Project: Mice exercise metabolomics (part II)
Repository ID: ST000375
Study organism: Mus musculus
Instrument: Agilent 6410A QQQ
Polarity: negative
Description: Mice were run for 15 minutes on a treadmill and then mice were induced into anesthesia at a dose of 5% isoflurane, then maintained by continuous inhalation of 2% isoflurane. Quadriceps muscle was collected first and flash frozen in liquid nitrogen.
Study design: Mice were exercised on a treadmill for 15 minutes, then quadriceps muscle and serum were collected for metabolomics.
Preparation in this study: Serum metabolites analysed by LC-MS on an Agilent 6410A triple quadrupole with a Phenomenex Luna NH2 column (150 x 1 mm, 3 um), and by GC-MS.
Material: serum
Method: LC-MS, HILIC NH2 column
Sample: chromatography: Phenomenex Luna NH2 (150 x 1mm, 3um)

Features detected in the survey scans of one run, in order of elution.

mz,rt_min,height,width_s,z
379.087,5.09,1.1e3,34,-
314.905,5.09,9.2e2,22,-
211.067,5.13,9.9e2,9,-
377.087,5.14,2.4e3,52,1
644.960,5.14,9.5e2,74,-
284.269,5.19,1.2e3,102,-
136.937,5.21,1.1e3,59,-
694.957,5.21,9.0e2,265,-
327.020,5.21,8.4e2,16,-
181.014,5.23,2.5e3,18,-
345.091,5.23,1.8e3,44,-
330.083,5.24,1.2e3,29,-
336.898,5.24,1.1e3,34,-
744.954,5.26,9.8e2,112,-
325.024,5.28,1.6e3,8,-
209.935,5.28,1.3e3,113,-
332.917,5.28,1.2e3,100,-
121.031,5.31,1.5e3,82,-
138.021,5.34,1.1e3,23,-
544.966,5.34,9.0e2,55,-
208.073,5.36,2.7e3,118,-
185.155,5.36,1.1e3,36,-
177.042,5.38,1.4e3,99,-
211.065,5.38,1.2e3,88,-
261.135,5.38,8.1e2,9,-
380.975,5.39,1.0e3,9,-
293.177,5.39,9.3e2,41,-
234.922,5.39,9.2e2,16,-
325.021,5.41,1.8e3,37,-
286.104,5.43,1.0e3,56,-
136.935,5.46,1.2e3,17,-
313.183,5.48,8.9e2,22,-
276.051,5.48,8.5e2,12,-
418.077,5.49,9.4e2,42,-
388.134,5.51,9.5e2,34,-
341.033,5.51,8.0e2,13,-
136.937,5.54,9.5e2,86,-
326.031,5.59,1.4e3,45,-
262.062,5.59,1.2e3,60,-
250.045,5.59,8.1e2,5,-
330.975,5.61,1.2e3,28,-
194.989,5.61,8.7e2,16,-
430.977,5.61,8.3e2,22,-
180.994,5.64,1.4e3,8,-
330.083,5.64,1.0e3,8,-
316.064,5.66,1.3e3,54,-
235.184,5.66,9.4e2,7,-
380.976,5.66,8.3e2,35,-
257.924,5.66,8.0e2,57,-
327.022,5.68,9.7e2,18,-
345.090,5.73,2.0e3,55,-
280.984,5.79,1.4e3,124,-
444.978,5.79,8.3e2,28,-
330.920,5.83,1.8e3,158,-
129.094,5.83,1.0e3,21,-
195.036,5.83,9.9e2,52,-
315.254,5.83,8.4e2,17,-
263.056,5.84,2.5e3,161,-
199.806,5.86,1.3e3,67,-
271.160,5.86,8.5e2,26,-
339.036,5.91,1.5e3,50,-
326.034,5.91,1.0e3,11,-
262.065,5.91,8.2e2,12,-
121.031,5.93,1.5e3,63,-
233.925,5.93,8.4e2,18,-
180.992,5.94,1.4e3,63,-
329.095,5.98,1.5e3,43,-
327.023,5.99,9.0e2,18,-
209.069,6.01,1.8e3,51,-
276.052,6.01,1.1e3,31,-
288.069,6.01,1.1e3,74,-
211.069,6.03,1.1e3,6,-
234.005,6.03,1.1e3,49,-
417.073,6.06,2.5e3,235,-
444.985,6.06,8.2e2,8,-
274.053,6.08,2.5e3,126,-
135.033,6.08,1.8e3,39,-
241.218,6.08,1.2e3,90,-
330.978,6.08,1.2e3,22,-
115.041,6.08,9.3e2,31,-
195.037,6.08,8.0e2,7,-
258.923,6.09,2.9e3,48,1
336.900,6.09,9.4e2,41,-
225.082,6.11,1.2e3,39,-
314.906,6.13,9.7e2,94,-
262.062,6.13,9.1e2,24,-
194.988,6.13,8.7e2,53,-
158.130,6.19,1.5e3,14,-
233.925,6.21,8.4e2,8,-
154.948,6.23,2.8e3,171,-
235.181,6.23,1.0e3,37,-
331.107,6.23,9.9e2,13,-
250.046,6.23,8.7e2,8,-
144.067,6.23,8.4e2,21,-
288.911,6.26,1.5e3,98,-
326.031,6.31,1.4e3,44,-
250.043,6.33,1.2e3,34,-
329.092,6.34,1.1e3,11,-
286.913,6.36,3.2e3,141,-
649.074,6.36,9.1e2,218,-
271.085,6.38,1.4e3,8,-
194.910,6.38,1.2e3,28,-
330.083,6.38,1.1e3,57,-
235.184,6.38,1.1e3,11,-
365.034,6.38,9.4e2,25,-
313.909,6.38,8.2e2,14,-
286.105,6.39,1.0e3,51,-
136.894,6.39,1.0e3,40,-
197.809,6.41,2.7e3,65,-
261.134,6.41,9.4e2,18,-
880.022,6.46,8.6e2,69,-
380.977,6.46,8.2e2,34,-
276.053,6.48,1.1e3,17,-
251.042,6.48,8.9e2,13,-
644.961,6.49,9.7e2,101,-
177.043,6.54,1.5e3,56,-
227.131,6.56,1.7e3,13,-
330.980,6.56,9.3e2,7,-
162.841,6.56,8.1e2,33,-
330.975,6.58,1.1e3,26,-
327.024,6.58,9.8e2,12,-
257.929,6.58,9.4e2,11,-
345.090,6.59,1.7e3,15,-
271.086,6.59,1.5e3,10,-
176.046,6.61,3.0e3,236,-
126.907,6.61,1.2e3,12,-
261.131,6.63,8.5e2,9,-
339.034,6.64,1.7e3,11,-
211.064,6.66,1.1e3,24,-
262.065,6.66,1.0e3,22,-
325.022,6.68,1.7e3,42,-
169.089,6.69,1.2e3,11,-
280.983,6.69,1.1e3,15,-
744.954,6.69,9.8e2,123,-
307.193,6.71,8.3e2,7,-
211.068,6.73,1.0e3,6,-
241.220,6.73,1.0e3,18,-
332.919,6.73,8.6e2,14,-
227.203,6.74,1.5e3,47,-
209.071,6.74,1.2e3,5,-
271.159,6.74,9.7e2,32,-
982.019,6.78,2.9e3,256,-
271.088,6.78,1.4e3,22,-
194.906,6.78,1.3e3,21,-
136.894,6.78,1.0e3,13,-
59.022,6.83,2.6e3,4,-
274.063,6.83,2.2e3,4,-
197.816,6.83,1.7e3,4,-
110.985,6.83,8.6e2,4,-
134.904,6.84,2.4e3,4,-
119.030,6.84,1.8e3,4,-
330.926,6.84,1.5e3,6,-
288.920,6.84,1.3e3,4,-
329.103,6.84,1.2e3,4,-
199.179,6.84,1.2e3,4,-
232.934,6.86,2.8e3,4,-
227.138,6.86,2.3e3,4,-
227.209,6.86,1.5e3,4,-
235.192,6.86,1.0e3,4,-
227.131,6.91,1.9e3,4,-
329.095,6.91,1.2e3,52,-
1031.981,6.91,8.8e2,25,-
487.297,6.91,8.4e2,29,-
185.155,6.91,8.0e2,21,-
258.923,6.93,2.2e3,11,-
330.921,6.93,1.7e3,11,-
194.907,6.93,1.6e3,5,-
326.031,6.93,1.2e3,13,-
154.949,6.94,2.4e3,180,-
312.910,6.94,1.4e3,9,-
211.068,6.94,1.2e3,23,-
280.985,6.94,1.2e3,30,-
225.083,6.94,1.0e3,9,-
341.036,6.94,8.2e2,8,-
417.074,6.96,2.2e3,57,-
136.938,6.96,9.5e2,21,-
345.090,6.98,1.4e3,90,-
235.182,6.98,1.0e3,7,-
794.952,6.98,8.8e2,77,-
171.140,6.99,2.5e3,167,-
270.210,6.99,1.7e3,9,-
177.044,6.99,1.6e3,18,-
327.029,6.99,8.4e2,8,-
325.024,7.01,1.5e3,6,-
187.098,7.01,8.0e2,11,-
199.172,7.03,1.6e3,24,-
1040.039,7.03,1.6e3,198,-
288.073,7.03,9.8e2,8,-
649.074,7.03,9.5e2,30,-
176.047,7.06,3.0e3,163,-
982.996,7.09,2.6e3,39,1
61.990,7.09,2.1e3,9,-
227.202,7.09,1.7e3,22,-
1033.988,7.11,1.2e3,204,-
227.131,7.13,8.6e2,15,-
136.967,7.13,8.2e2,15,-
241.220,7.14,9.2e2,14,-
241.218,7.16,1.0e3,83,-
326.029,7.18,1.3e3,16,-
194.909,7.18,1.1e3,21,-
235.184,7.18,9.5e2,41,-
388.821,7.18,8.7e2,64,-
256.238,7.19,1.9e3,29,-
286.914,7.21,2.5e3,15,-
325.025,7.21,1.6e3,25,-
245.044,7.23,8.9e2,79,-
330.922,7.26,1.2e3,31,-
330.081,7.26,1.1e3,21,-
250.042,7.26,9.4e2,17,-
208.073,7.28,2.7e3,146,-
209.070,7.28,1.5e3,32,-
190.016,7.28,8.4e2,27,-
256.191,7.29,9.0e2,6,-
262.063,7.31,1.1e3,15,-
209.935,7.31,8.9e2,18,-
261.134,7.33,9.3e2,9,-
705.993,7.34,1.0e3,76,-
958.973,7.39,2.1e3,238,-
330.979,7.41,1.1e3,111,-
276.051,7.41,8.6e2,14,-
339.036,7.44,1.5e3,33,1
199.806,7.44,1.4e3,84,-
288.071,7.44,8.7e2,28,-
381.088,7.46,1.5e3,11,-
136.937,7.46,9.5e2,20,-
135.972,7.48,8.3e2,72,-
263.057,7.49,2.1e3,53,-
199.171,7.49,1.6e3,199,-
394.977,7.49,8.4e2,45,-
331.111,7.53,1.1e3,7,-
129.057,7.53,9.9e2,12,-
256.237,7.54,2.0e3,44,-
284.269,7.54,1.1e3,106,-
144.068,7.54,9.1e2,31,-
136.896,7.56,1.1e3,26,-
330.085,7.58,9.7e2,6,-
258.173,7.58,8.1e2,9,-
230.986,7.59,1.4e3,14,-
225.153,7.59,1.2e3,8,-
327.024,7.59,9.1e2,7,-
211.065,7.63,1.1e3,92,-
248.185,7.64,8.1e2,8,-
177.042,7.66,1.3e3,11,-
594.964,7.66,9.6e2,35,-
271.085,7.68,1.2e3,9,-
326.030,7.68,1.1e3,80,-
325.020,7.69,1.7e3,12,-
225.083,7.69,1.3e3,25,-
160.844,7.71,1.0e3,56,-
326.026,7.71,8.2e2,8,-
417.079,7.74,1.5e3,9,-
694.954,7.74,9.6e2,36,-
327.021,7.76,8.8e2,18,-
380.978,7.76,8.5e2,17,-
136.966,7.78,1.3e3,26,-
855.981,7.78,1.1e3,17,-
391.286,7.79,1.9e3,12,1
159.846,7.81,8.2e2,41,-
330.975,7.83,1.1e3,6,-
258.922,7.84,1.3e3,35,-
544.968,7.84,8.9e2,25,-
176.989,7.84,8.0e2,8,-
248.044,7.86,2.0e3,12,-
194.907,7.88,1.0e3,44,-
417.077,7.89,1.4e3,6,-
286.105,7.91,9.1e2,50,-
180.991,7.94,1.6e3,50,-
209.069,7.94,1.3e3,69,-
136.936,7.94,9.1e2,11,-
316.064,7.96,9.3e2,43,-
288.069,7.96,9.1e2,25,-
263.056,7.99,1.9e3,102,-
136.896,8.01,1.3e3,28,-
386.818,8.01,8.1e2,51,-
217.029,8.03,1.6e3,92,-
177.043,8.03,1.2e3,21,-
250.043,8.03,8.4e2,17,-
161.012,8.04,2.4e3,81,-
227.203,8.04,1.6e3,83,-
326.035,8.04,8.7e2,8,-
271.159,8.08,9.0e2,16,-
136.965,8.09,1.2e3,21,-
394.976,8.11,8.3e2,22,-
544.972,8.11,8.2e2,10,-
806.990,8.13,9.6e2,120,-
968.005,8.13,8.6e2,79,-
430.972,8.13,8.0e2,16,-
235.186,8.19,1.0e3,6,-
177.041,8.23,1.2e3,11,-
705.999,8.24,9.0e2,6,-
327.018,8.26,8.1e2,16,-
241.222,8.29,9.2e2,10,-
694.960,8.29,8.3e2,8,-
261.131,8.31,8.1e2,9,-
644.962,8.33,9.3e2,23,-
234.927,8.34,9.3e2,16,-
160.844,8.36,1.2e3,34,-
199.808,8.36,1.2e3,6,-
968.000,8.36,8.2e2,35,-
997.015,8.38,2.2e3,164,-
241.218,8.43,1.2e3,8,-
197.808,8.44,2.6e3,11,-
230.987,8.44,1.5e3,10,-
135.971,8.44,1.0e3,40,-
327.022,8.49,1.0e3,13,-
331.109,8.49,8.8e2,11,-
325.022,8.51,1.9e3,53,-
339.033,8.51,1.5e3,14,-
316.065,8.51,9.8e2,13,-
136.963,8.51,9.8e2,4,-
288.069,8.53,8.8e2,38,-
880.021,8.56,9.8e2,96,-
276.052,8.56,8.3e2,13,-
280.984,8.59,1.3e3,101,-
241.219,8.59,1.0e3,26,-
194.908,8.59,1.0e3,12,-
194.991,8.61,8.3e2,16,-
214.147,8.63,2.7e3,13,1
325.025,8.63,1.5e3,7,-
417.074,8.66,1.7e3,60,-
136.895,8.66,1.1e3,37,-
271.087,8.68,1.4e3,44,-
326.033,8.69,9.9e2,31,-
225.082,8.71,1.0e3,30,-
316.068,8.71,8.9e2,11,-
494.970,8.74,9.6e2,133,-
136.964,8.79,1.3e3,20,-
235.183,8.84,1.1e3,101,-
209.071,8.84,1.0e3,16,-
233.926,8.88,8.2e2,31,-
115.042,8.88,8.2e2,31,-
161.011,8.89,2.9e3,52,-
180.991,8.93,1.5e3,109,-
136.966,8.96,9.0e2,34,-
211.067,8.96,8.9e2,20,-
276.054,8.98,9.6e2,15,-
284.266,8.98,9.4e2,7,-
806.985,8.98,8.6e2,9,-
159.846,8.99,1.1e3,57,-
217.028,9.01,1.4e3,22,-
276.057,9.01,8.6e2,11,-
251.044,9.01,8.1e2,6,-
258.922,9.03,1.4e3,52,-
330.979,9.03,1.0e3,7,-
209.936,9.03,8.2e2,59,-
256.238,9.06,1.9e3,90,-
234.925,9.06,8.8e2,51,-
250.044,9.08,1.1e3,32,-
241.218,9.08,1.0e3,59,-
261.133,9.11,1.1e3,10,-
806.993,9.13,9.4e2,36,-
230.989,9.16,1.3e3,24,-
330.921,9.16,9.5e2,64,-
194.992,9.18,1.0e3,19,-
276.052,9.21,1.2e3,7,-
199.174,9.23,8.6e2,12,-
225.082,9.24,8.4e2,39,-
269.249,9.24,8.4e2,15,-
339.036,9.26,1.9e3,104,-
262.063,9.26,9.6e2,17,-
327.019,9.29,1.0e3,39,-
271.087,9.31,1.4e3,90,-
280.985,9.34,1.3e3,46,-
128.037,9.34,9.8e2,15,-
209.935,9.38,1.1e3,72,-
227.202,9.41,1.4e3,15,-
331.106,9.41,1.3e3,34,-
347.090,9.43,9.6e2,27,-
417.074,9.46,2.0e3,86,-
136.895,9.46,1.4e3,47,-
330.974,9.46,8.7e2,10,-
316.067,9.48,1.3e3,25,-
263.059,9.49,1.9e3,11,-
331.102,9.49,1.4e3,8,-
316.063,9.49,1.3e3,50,-
330.081,9.51,1.3e3,89,-
257.923,9.51,8.1e2,22,-
162.080,9.53,1.1e3,19,-
233.926,9.53,8.3e2,28,-
250.044,9.54,1.7e3,29,-
288.069,9.54,1.3e3,69,-
195.034,9.54,9.0e2,28,-
161.843,9.56,1.3e3,40,-
263.055,9.58,2.5e3,42,1
312.909,9.58,2.2e3,19,1
330.084,9.58,1.5e3,8,-
209.067,9.58,1.0e3,24,-
230.988,9.59,1.2e3,10,-
330.921,9.61,2.2e3,14,1
331.106,9.61,1.5e3,36,-
276.932,9.61,8.5e2,15,-
317.092,9.61,8.3e2,21,-
336.897,9.61,8.0e2,11,-
329.094,9.63,1.3e3,95,-
365.032,9.63,1.2e3,17,1
284.268,9.63,1.1e3,50,-
271.159,9.63,9.0e2,20,-
347.093,9.64,1.1e3,64,-
164.839,9.64,8.9e2,16,-
806.988,9.64,8.8e2,90,-
